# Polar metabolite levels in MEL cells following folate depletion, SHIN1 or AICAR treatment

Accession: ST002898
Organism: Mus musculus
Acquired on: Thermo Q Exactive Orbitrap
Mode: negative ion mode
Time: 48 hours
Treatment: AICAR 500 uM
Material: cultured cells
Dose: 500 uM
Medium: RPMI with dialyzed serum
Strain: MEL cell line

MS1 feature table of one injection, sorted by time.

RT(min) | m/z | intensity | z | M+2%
8.17 | 83.014 | 2.1e5 | - | -
8.17 | 349.041 | 1.9e5 | - | -
8.17 | 170.009 | 1.8e5 | - | -
8.17 | 507.007 | 1.7e5 | 1 | -
8.17 | 146.993 | 1.2e5 | - | -
8.20 | 331.028 | 7.1e5 | - | -
8.20 | 171.041 | 6.5e5 | - | -
8.20 | 172.948 | 4.0e5 | - | -
8.20 | 161.026 | 2.6e5 | - | -
8.20 | 278.087 | 2.6e5 | - | -
8.20 | 100.012 | 2.2e5 | - | -
8.20 | 125.991 | 1.7e5 | - | -
8.20 | 118.014 | 1.4e5 | - | -
8.24 | 308.066 | 3.5e5 | - | -
8.28 | 157.012 | 1.0e6 | - | -
8.28 | 337.088 | 5.9e5 | - | -
8.36 | 207.050 | 9.6e5 | - | -
8.36 | 346.117 | 7.1e5 | - | -
8.43 | 187.024 | 8.5e5 | - | -
8.43 | 327.056 | 5.2e5 | - | -
8.47 | 249.025 | 1.1e6 | - | -
8.54 | 128.983 | 1.0e6 | - | -
8.54 | 217.035 | 8.2e5 | - | -
8.54 | 303.033 | 7.7e5 | - | -
8.58 | 158.993 | 1.0e6 | - | -
8.58 | 305.014 | 8.9e5 | - | -
8.58 | 133.014 | 5.7e5 | - | -
8.58 | 106.022 | 3.1e5 | - | -
8.62 | 383.046 | 8.8e5 | - | -
8.62 | 371.046 | 8.2e5 | - | -
8.62 | 85.029 | 7.0e5 | - | -
8.62 | 127.003 | 6.5e5 | - | -
8.62 | 214.012 | 4.9e5 | - | -
8.62 | 217.083 | 4.2e5 | - | -
8.62 | 204.969 | 3.9e5 | - | -
8.62 | 386.049 | 3.3e5 | - | -
8.62 | 83.014 | 3.0e5 | - | -
8.62 | 92.927 | 2.6e5 | - | -
8.66 | 322.046 | 1.1e6 | - | -
8.66 | 305.032 | 1.0e6 | - | -
8.66 | 190.035 | 9.4e5 | - | -
8.66 | 145.033 | 8.3e5 | - | -
8.66 | 217.029 | 8.0e5 | - | -
8.66 | 232.046 | 7.0e5 | - | -
8.66 | 321.026 | 5.5e5 | - | -
8.66 | 367.014 | 5.1e5 | - | -
8.66 | 144.997 | 3.9e5 | - | -
8.66 | 304.035 | 3.7e5 | - | -
8.66 | 102.019 | 3.1e5 | - | -
8.66 | 396.078 | 2.6e5 | - | -
8.66 | 361.021 | 2.6e5 | - | -
8.66 | 222.991 | 2.5e5 | - | -
8.70 | 206.030 | 7.4e5 | - | -
8.70 | 352.052 | 4.9e5 | - | -
8.70 | 290.087 | 4.0e5 | - | -
8.70 | 247.045 | 3.7e5 | - | -
8.70 | 114.056 | 3.7e5 | - | -
8.70 | 238.007 | 1.3e5 | - | -
8.73 | 285.025 | 9.4e5 | 1 | -
8.73 | 307.030 | 6.8e5 | - | -
8.73 | 143.010 | 4.4e5 | - | -
8.73 | 239.003 | 4.2e5 | - | -
8.73 | 402.117 | 3.7e5 | - | -
8.73 | 350.053 | 3.5e5 | - | -
8.73 | 325.040 | 3.0e5 | - | -
8.73 | 74.025 | 2.5e5 | - | -
8.73 | 511.110 | 7.3e4 | - | -
8.77 | 174.040 | 9.3e5 | - | -
8.77 | 249.042 | 8.5e5 | - | -
8.77 | 313.023 | 8.2e5 | - | -
8.77 | 101.024 | 7.0e5 | - | -
8.77 | 179.019 | 6.5e5 | - | -
8.77 | 166.054 | 4.5e5 | - | -
8.77 | 135.037 | 3.2e5 | - | -
8.77 | 341.036 | 2.8e5 | - | -
8.77 | 157.011 | 2.7e5 | - | -
8.77 | 494.095 | 2.3e5 | - | -
8.77 | 419.064 | 2.2e5 | - | -
8.77 | 96.977 | 2.0e5 | - | -
8.77 | 309.045 | 2.0e5 | - | -
8.77 | 134.988 | 1.8e5 | - | -
8.77 | 293.050 | 1.7e5 | - | -
8.77 | 291.083 | 1.4e5 | - | -
8.77 | 279.073 | 1.1e5 | - | -
8.77 | 253.056 | 8.8e4 | - | -
8.81 | 88.040 | 9.5e5 | - | -
8.81 | 123.061 | 9.2e5 | - | -
8.81 | 135.024 | 4.8e5 | - | -
8.81 | 323.062 | 3.2e5 | - | -
8.81 | 279.068 | 2.8e5 | - | -
8.81 | 231.051 | 1.9e5 | - | -
8.81 | 319.086 | 1.7e5 | - | -
8.81 | 393.078 | 1.6e5 | - | -
8.81 | 317.098 | 1.6e5 | - | -
8.81 | 430.140 | 1.6e5 | - | -
8.81 | 264.072 | 1.5e5 | - | -
8.81 | 279.039 | 1.3e5 | - | -
8.81 | 276.072 | 1.1e5 | - | -
8.81 | 100.040 | 9.0e4 | - | -
8.81 | 512.088 | 8.2e4 | - | -
8.85 | 163.073 | 7.3e5 | - | -
8.85 | 281.057 | 5.7e5 | - | -
8.85 | 297.046 | 3.5e5 | - | -
8.85 | 274.056 | 3.5e5 | - | -
8.85 | 337.088 | 3.3e5 | - | -
8.85 | 143.035 | 3.1e5 | - | -
8.85 | 486.109 | 2.9e5 | - | -
8.85 | 411.097 | 2.8e5 | - | -
8.85 | 331.071 | 2.6e5 | - | -
8.85 | 261.061 | 2.0e5 | - | -
8.85 | 316.036 | 1.9e5 | - | -
8.85 | 248.046 | 1.9e5 | - | -
8.85 | 363.068 | 1.8e5 | - | -
8.85 | 389.064 | 1.8e5 | - | -
8.85 | 201.041 | 1.5e5 | - | -
8.85 | 389.100 | 1.4e5 | - | -
8.85 | 202.049 | 1.4e5 | - | -
8.85 | 156.030 | 1.3e5 | - | -
8.85 | 138.019 | 1.2e5 | - | -
8.85 | 418.111 | 1.1e5 | - | -
8.85 | 227.047 | 1.1e5 | - | -
8.85 | 304.047 | 1.0e5 | - | -
8.85 | 223.033 | 9.5e4 | - | -
8.85 | 314.072 | 8.6e4 | - | -
8.85 | 135.015 | 7.4e4 | - | -
8.85 | 129.055 | 7.3e4 | - | -
8.85 | 115.040 | 7.0e4 | - | -
8.88 | 99.009 | 1.0e6 | - | -
8.88 | 458.154 | 1.0e6 | 1 | -
8.88 | 123.020 | 2.6e5 | - | -
8.88 | 242.030 | 2.5e5 | - | -
8.88 | 271.066 | 2.4e5 | - | -
8.88 | 260.041 | 2.3e5 | - | -
8.88 | 125.024 | 2.0e5 | - | -
8.88 | 229.035 | 1.9e5 | - | -
8.88 | 411.165 | 1.8e5 | - | -
8.88 | 565.202 | 1.7e5 | - | -
8.88 | 123.902 | 1.7e5 | - | -
8.88 | 200.020 | 1.4e5 | - | -
8.88 | 170.009 | 1.3e5 | - | -
8.88 | 142.034 | 1.3e5 | - | -
8.88 | 188.056 | 1.3e5 | - | -
8.88 | 90.971 | 1.3e5 | - | -
8.88 | 182.009 | 1.0e5 | - | -
8.88 | 146.046 | 8.8e4 | - | -
8.88 | 448.122 | 8.8e4 | - | -
8.88 | 145.050 | 7.2e4 | - | -
8.92 | 392.132 | 9.1e5 | 1 | -
8.92 | 439.148 | 8.2e5 | 1 | -
8.92 | 317.032 | 7.7e5 | - | -
8.92 | 241.072 | 6.1e5 | - | -
8.92 | 218.030 | 4.3e5 | - | -
8.92 | 230.019 | 4.1e5 | - | -
8.92 | 367.099 | 3.4e5 | - | -
8.92 | 374.089 | 3.1e5 | - | -
8.92 | 294.069 | 2.7e5 | - | -
8.92 | 360.106 | 2.2e5 | - | -
8.92 | 213.017 | 1.9e5 | - | -
8.92 | 300.085 | 1.9e5 | - | -
8.92 | 131.035 | 1.8e5 | - | -
8.92 | 302.100 | 1.6e5 | - | -
8.92 | 607.176 | 1.5e5 | - | -
8.92 | 207.003 | 1.5e5 | - | -
8.92 | 346.127 | 1.5e5 | - | -
8.92 | 219.070 | 1.3e5 | - | -
8.92 | 237.002 | 1.1e5 | - | -
8.92 | 183.041 | 1.1e5 | - | -
8.96 | 422.143 | 8.6e5 | 1 | -
8.96 | 152.996 | 7.8e5 | - | -
8.96 | 387.153 | 7.0e5 | - | -
8.96 | 181.027 | 6.4e5 | - | -
8.96 | 513.197 | 6.4e5 | 1 | 1
8.96 | 292.072 | 6.2e5 | - | -
8.96 | 328.116 | 6.0e5 | - | -
8.96 | 195.051 | 5.8e5 | - | -
8.96 | 316.116 | 5.7e5 | - | -
8.96 | 436.158 | 5.3e5 | 1 | -
8.96 | 125.001 | 5.2e5 | - | -
8.96 | 294.082 | 3.7e5 | - | -
8.96 | 575.199 | 3.6e5 | - | -
8.96 | 442.124 | 3.5e5 | - | -
8.96 | 310.114 | 3.3e5 | - | -
8.96 | 165.047 | 2.8e5 | - | -
8.96 | 167.011 | 2.6e5 | - | -
8.96 | 360.069 | 2.1e5 | - | -
8.96 | 644.257 | 2.1e5 | - | -
8.96 | 282.091 | 1.8e5 | - | -
8.96 | 165.031 | 1.6e5 | - | -
8.96 | 135.039 | 1.4e5 | - | -
8.96 | 232.046 | 9.7e4 | - | -
8.96 | 309.048 | 9.5e4 | - | -
8.96 | 129.039 | 9.3e4 | - | -
8.96 | 157.013 | 8.3e4 | - | -
8.96 | 237.061 | 7.8e4 | - | -
8.96 | 286.056 | 7.6e4 | - | -
8.96 | 346.046 | 7.1e4 | - | -
9.00 | 192.988 | 1.0e6 | - | -
9.00 | 273.072 | 7.5e5 | - | -
9.00 | 228.998 | 6.3e5 | - | -
9.00 | 352.093 | 4.9e5 | - | -
9.00 | 330.027 | 4.8e5 | - | -
9.00 | 92.047 | 4.8e5 | - | -
9.00 | 347.042 | 4.3e5 | - | -
9.00 | 215.019 | 2.9e5 | - | -
9.00 | 345.143 | 2.7e5 | - | -
9.00 | 664.118 | 2.6e5 | - | -
9.00 | 259.045 | 2.3e5 | - | -
9.00 | 357.067 | 2.2e5 | - | -
9.00 | 219.003 | 2.1e5 | - | -
9.00 | 124.988 | 2.0e5 | - | -
9.00 | 191.036 | 1.9e5 | - | -
9.00 | 130.087 | 1.6e5 | - | -
9.00 | 285.046 | 1.5e5 | - | -
9.00 | 315.093 | 1.5e5 | - | -
9.00 | 281.248 | 1.4e5 | - | -
9.00 | 413.096 | 1.3e5 | - | -
9.00 | 112.040 | 1.0e5 | - | -
9.00 | 132.030 | 9.9e4 | - | -
9.00 | 283.056 | 9.2e4 | - | -
9.00 | 155.035 | 9.1e4 | - | -
9.00 | 156.990 | 8.1e4 | - | -
9.00 | 348.074 | 7.2e4 | - | -
9.03 | 353.053 | 1.0e6 | 1 | -
9.03 | 113.024 | 8.1e5 | - | -
9.03 | 101.024 | 8.1e5 | - | -
9.03 | 179.056 | 7.9e5 | - | -
9.03 | 300.016 | 7.9e5 | - | -
9.03 | 327.056 | 6.9e5 | - | -
9.03 | 382.550 | 4.3e5 | 2 | -
9.03 | 378.097 | 4.3e5 | - | -
9.03 | 235.045 | 4.0e5 | - | -
9.03 | 381.084 | 3.0e5 | - | -
9.03 | 269.014 | 2.6e5 | - | -
9.03 | 261.024 | 2.6e5 | - | -
9.03 | 177.040 | 2.6e5 | - | -
9.03 | 352.057 | 2.2e5 | - | -
9.03 | 351.038 | 2.1e5 | - | -
9.03 | 237.124 | 2.1e5 | - | -
9.03 | 255.232 | 1.9e5 | - | -
9.03 | 118.998 | 1.8e5 | - | -
9.03 | 299.020 | 1.7e5 | - | -
9.03 | 275.088 | 1.7e5 | - | -
9.03 | 322.058 | 1.6e5 | - | -
9.03 | 169.014 | 1.6e5 | - | -
9.03 | 185.009 | 1.5e5 | - | -
9.03 | 164.056 | 1.5e5 | - | -
9.03 | 186.040 | 1.4e5 | - | -
9.03 | 101.035 | 1.2e5 | - | -
9.03 | 332.111 | 1.1e5 | - | -
9.03 | 258.061 | 1.1e5 | - | -
9.03 | 217.035 | 1.0e5 | - | -
9.03 | 383.063 | 9.4e4 | - | -
9.03 | 157.014 | 8.2e4 | - | -
9.07 | 322.082 | 6.1e5 | - | -
9.07 | 365.053 | 4.3e5 | - | -
9.07 | 262.056 | 4.0e5 | - | -
9.07 | 295.042 | 2.4e5 | - | -
9.07 | 288.072 | 2.2e5 | - | -
9.07 | 265.056 | 2.2e5 | - | -
9.07 | 367.069 | 2.0e5 | - | -
9.07 | 245.041 | 1.8e5 | - | -
9.07 | 766.111 | 1.6e5 | - | -
9.07 | 287.040 | 1.5e5 | - | -
9.07 | 221.030 | 1.3e5 | - | -
9.07 | 335.061 | 1.0e5 | - | -
9.07 | 235.026 | 8.8e4 | - | -
9.11 | 351.074 | 7.6e5 | - | -
9.11 | 161.045 | 5.8e5 | - | -
9.11 | 305.051 | 4.2e5 | - | -
9.11 | 116.983 | 3.1e5 | - | -
9.11 | 223.045 | 2.9e5 | - | -
9.11 | 192.051 | 2.6e5 | - | -
9.11 | 377.072 | 2.0e5 | - | -
9.11 | 302.051 | 1.8e5 | - | -
9.11 | 103.999 | 1.8e5 | - | -
9.11 | 419.065 | 1.7e5 | - | -
9.11 | 371.046 | 1.6e5 | - | -
9.11 | 320.031 | 1.4e5 | - | -
9.11 | 171.041 | 1.3e5 | - | -
9.11 | 233.030 | 1.1e5 | - | -
9.11 | 149.009 | 9.7e4 | - | -
9.11 | 317.062 | 9.3e4 | - | -
9.11 | 127.999 | 8.9e4 | - | -
9.11 | 95.014 | 8.2e4 | - | -
9.11 | 334.078 | 7.2e4 | - | -
9.11 | 116.071 | 6.9e4 | - | -
9.11 | 144.975 | 6.9e4 | - | -
9.15 | 288.035 | 8.9e5 | - | -
9.15 | 318.046 | 6.5e5 | - | -
9.15 | 245.030 | 5.6e5 | - | -
9.15 | 321.027 | 5.5e5 | - | -
9.15 | 348.057 | 4.7e5 | - | -
9.15 | 203.019 | 4.4e5 | - | -
9.15 | 289.056 | 4.2e5 | - | -
9.15 | 435.078 | 4.1e5 | 1 | -
9.15 | 293.032 | 3.5e5 | - | -
9.15 | 207.002 | 2.7e5 | - | -
9.15 | 209.030 | 2.7e5 | - | -
9.15 | 119.035 | 2.7e5 | - | -
9.15 | 349.088 | 2.5e5 | - | -
9.15 | 235.057 | 2.2e5 | - | -
9.15 | 352.069 | 2.1e5 | - | -
9.15 | 379.069 | 2.1e5 | - | -
9.15 | 135.025 | 2.0e5 | - | -
9.15 | 246.061 | 1.9e5 | - | -
9.15 | 494.095 | 1.9e5 | - | -
9.15 | 316.981 | 1.7e5 | - | -
9.15 | 334.058 | 1.7e5 | - | -
9.15 | 389.053 | 1.6e5 | - | -
9.15 | 192.023 | 1.6e5 | - | -
9.15 | 487.084 | 1.6e5 | - | -
9.15 | 336.074 | 1.5e5 | - | -
9.15 | 350.053 | 1.4e5 | - | -
9.15 | 377.046 | 1.3e5 | - | -
9.15 | 353.036 | 1.3e5 | - | -
9.15 | 263.040 | 1.3e5 | - | -
9.15 | 402.164 | 1.3e5 | - | -
9.15 | 317.015 | 1.3e5 | - | -
9.15 | 303.035 | 1.3e5 | - | -
9.15 | 336.046 | 1.2e5 | - | -
9.15 | 321.046 | 1.2e5 | - | -
9.15 | 283.029 | 1.0e5 | - | -
9.15 | 321.063 | 1.0e5 | - | -
9.15 | 112.004 | 9.3e4 | - | -
9.15 | 435.059 | 9.0e4 | - | -
9.15 | 74.994 | 8.8e4 | - | -
9.15 | 182.993 | 8.6e4 | - | -
9.15 | 135.971 | 8.5e4 | - | -
9.15 | 334.991 | 8.5e4 | - | -
9.15 | 198.954 | 8.4e4 | - | -
9.15 | 379.032 | 8.3e4 | - | -
9.15 | 518.136 | 8.1e4 | 1 | -
9.15 | 330.046 | 8.1e4 | - | -
9.15 | 99.020 | 7.6e4 | - | -
9.15 | 258.025 | 7.1e4 | - | -
9.19 | 277.037 | 4.7e5 | - | -
9.19 | 274.020 | 3.1e5 | - | -
9.19 | 325.125 | 2.6e5 | - | -
9.19 | 125.035 | 2.4e5 | - | -
9.19 | 241.082 | 2.2e5 | - | -
9.19 | 353.071 | 2.0e5 | - | -
9.19 | 204.015 | 1.8e5 | - | -
9.19 | 396.078 | 1.8e5 | - | -
9.19 | 289.067 | 1.7e5 | - | -
9.19 | 339.057 | 1.3e5 | - | -
9.19 | 238.007 | 1.3e5 | - | -
9.19 | 462.105 | 1.2e5 | - | -
9.19 | 362.053 | 1.1e5 | - | -
9.19 | 376.052 | 1.1e5 | - | -
9.19 | 249.061 | 1.1e5 | - | -
9.19 | 333.045 | 1.0e5 | - | -
9.19 | 304.048 | 1.0e5 | - | -
9.19 | 266.088 | 9.8e4 | - | -
9.19 | 336.057 | 8.8e4 | - | -
9.19 | 363.056 | 8.5e4 | - | -
9.19 | 332.043 | 7.3e4 | - | -
9.22 | 313.112 | 6.8e5 | - | -
9.22 | 168.043 | 6.2e5 | - | -
9.22 | 199.036 | 5.9e5 | - | -
9.22 | 318.076 | 5.9e5 | - | -
9.22 | 205.035 | 3.3e5 | - | -
9.22 | 250.056 | 2.7e5 | - | -
9.22 | 319.078 | 2.6e5 | - | -
9.22 | 188.020 | 1.6e5 | - | -
9.22 | 112.987 | 1.6e5 | - | -
9.22 | 212.020 | 1.4e5 | - | -
9.22 | 363.074 | 1.4e5 | - | -
9.22 | 333.027 | 1.2e5 | - | -
9.22 | 231.098 | 1.2e5 | - | -
9.22 | 362.072 | 1.1e5 | - | -
9.22 | 405.067 | 1.1e5 | - | -
9.22 | 145.050 | 1.1e5 | - | -
9.22 | 316.067 | 1.1e5 | - | -
9.22 | 313.077 | 1.0e5 | - | -
9.22 | 116.959 | 1.0e5 | - | -
9.22 | 102.056 | 9.1e4 | - | -
9.22 | 277.056 | 8.9e4 | - | -
9.22 | 126.019 | 8.8e4 | - | -
9.22 | 290.051 | 7.9e4 | - | -
9.22 | 230.030 | 7.9e4 | - | -
9.22 | 270.025 | 7.8e4 | - | -
9.22 | 216.051 | 7.2e4 | - | -
9.22 | 257.041 | 7.2e4 | - | -
9.22 | 154.947 | 7.0e4 | - | -
9.26 | 165.019 | 9.3e5 | - | -
9.26 | 367.051 | 8.8e5 | 1 | -
9.26 | 337.041 | 5.8e5 | - | -
9.26 | 146.059 | 5.5e5 | - | -
9.26 | 808.173 | 3.8e5 | - | -
9.26 | 121.029 | 3.5e5 | - | -
9.26 | 109.040 | 3.1e5 | - | -
9.26 | 349.058 | 2.5e5 | - | -
9.26 | 189.004 | 2.2e5 | - | -
9.26 | 364.052 | 2.0e5 | - | -
9.26 | 185.041 | 1.8e5 | - | -
9.26 | 357.027 | 1.6e5 | - | -
9.26 | 307.030 | 1.6e5 | - | -
9.26 | 151.999 | 1.4e5 | - | -
9.26 | 337.088 | 1.4e5 | - | -
9.26 | 194.009 | 1.3e5 | - | -
